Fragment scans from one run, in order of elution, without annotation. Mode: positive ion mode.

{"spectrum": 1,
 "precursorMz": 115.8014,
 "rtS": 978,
 "mz_values": [72.0809,72.0869,74.0993],
 "intensity_values": [5,4,100]}

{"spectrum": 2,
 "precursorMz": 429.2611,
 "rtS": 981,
 "mz_values": [59.0610,371.1525,371.2396,429.2582],
 "intensity_values": [43,14,14,100]}

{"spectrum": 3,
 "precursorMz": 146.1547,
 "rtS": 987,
 "mz_values": [58.0644,73.0922,86.1001,87.0163,88.0527,88.1137,100.0851,100.1091,104.0431,104.1079,111.0518,114.1281,128.0786,128.1425,146.1535],
 "intensity_values": [5,5,11,5,5,5,5,11,5,5,5,5,5,5,100]}

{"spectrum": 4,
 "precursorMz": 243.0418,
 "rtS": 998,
 "mz_values": [113.0602,124.9729,141.9916,141.9966,165.9918,165.9991,183.0160,183.0237,183.9711,184.9862,243.0425],
 "intensity_values": [16,12,24,24,12,20,52,100,12,12,80]}

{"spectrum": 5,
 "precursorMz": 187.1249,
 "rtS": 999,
 "mz_values": [88.0219,104.9918,104.9947,127.9520,145.0960,169.9580,169.9672,187.1215,187.1253],
 "intensity_values": [25,30,30,25,25,30,95,60,100]}

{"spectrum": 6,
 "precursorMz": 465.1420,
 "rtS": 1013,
 "mz_values": [186.9962,301.1380,405.2343,405.2400,406.9398,407.2306,448.1077,465.1380],
 "intensity_values": [49,76,100,100,49,76,76,100]}

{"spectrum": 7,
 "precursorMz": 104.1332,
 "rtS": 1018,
 "mz_values": [58.0771,59.0730,60.0467,60.0927,61.0515,61.0758,61.0836,62.0525,72.0820,72.0880,72.0928,104.1321,104.1350],
 "intensity_values": [5,5,5,5,11,5,5,11,5,5,5,50,100]}

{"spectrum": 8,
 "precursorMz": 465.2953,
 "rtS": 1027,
 "mz_values": [181.0243,301.1431,405.0841,405.2263,407.2283,407.2482,448.1083,448.1293,465.2972],
 "intensity_values": [22,28,11,28,17,28,22,28,100]}

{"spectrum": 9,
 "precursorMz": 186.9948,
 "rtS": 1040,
 "mz_values": [88.0274,104.9905,127.9521,127.9569,145.0911,169.9619,169.9674,169.9711,186.9942,186.9980],
 "intensity_values": [14,14,19,33,14,48,100,43,67,43]}

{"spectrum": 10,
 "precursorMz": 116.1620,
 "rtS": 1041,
 "mz_values": [72.0834,74.0982],
 "intensity_values": [5,100]}

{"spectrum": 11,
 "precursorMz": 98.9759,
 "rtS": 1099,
 "mz_values": [54.9882,54.9924,58.0664,72.0461,80.9726,80.9802,96.9938,98.9741,98.9783],
 "intensity_values": [7,12,12,5,5,5,5,100,53]}

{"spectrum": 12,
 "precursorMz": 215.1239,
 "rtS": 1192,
 "mz_values": [131.0813,154.9295,173.0949,173.1302,196.9401,215.1272],
 "intensity_values": [15,15,22,37,15,100]}

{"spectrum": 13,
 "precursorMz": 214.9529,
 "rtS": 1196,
 "mz_values": [154.9309,173.1243,173.1298,214.9507],
 "intensity_values": [32,58,81,100]}

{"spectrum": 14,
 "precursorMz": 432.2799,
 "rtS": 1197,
 "mz_values": [89.0565,415.2327,415.2413,415.2557,415.2615,432.2813],
 "intensity_values": [5,11,22,39,34,100]}

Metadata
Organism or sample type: Homo sapiens
Preparation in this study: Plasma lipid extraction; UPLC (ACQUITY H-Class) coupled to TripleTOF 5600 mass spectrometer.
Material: plasma
Data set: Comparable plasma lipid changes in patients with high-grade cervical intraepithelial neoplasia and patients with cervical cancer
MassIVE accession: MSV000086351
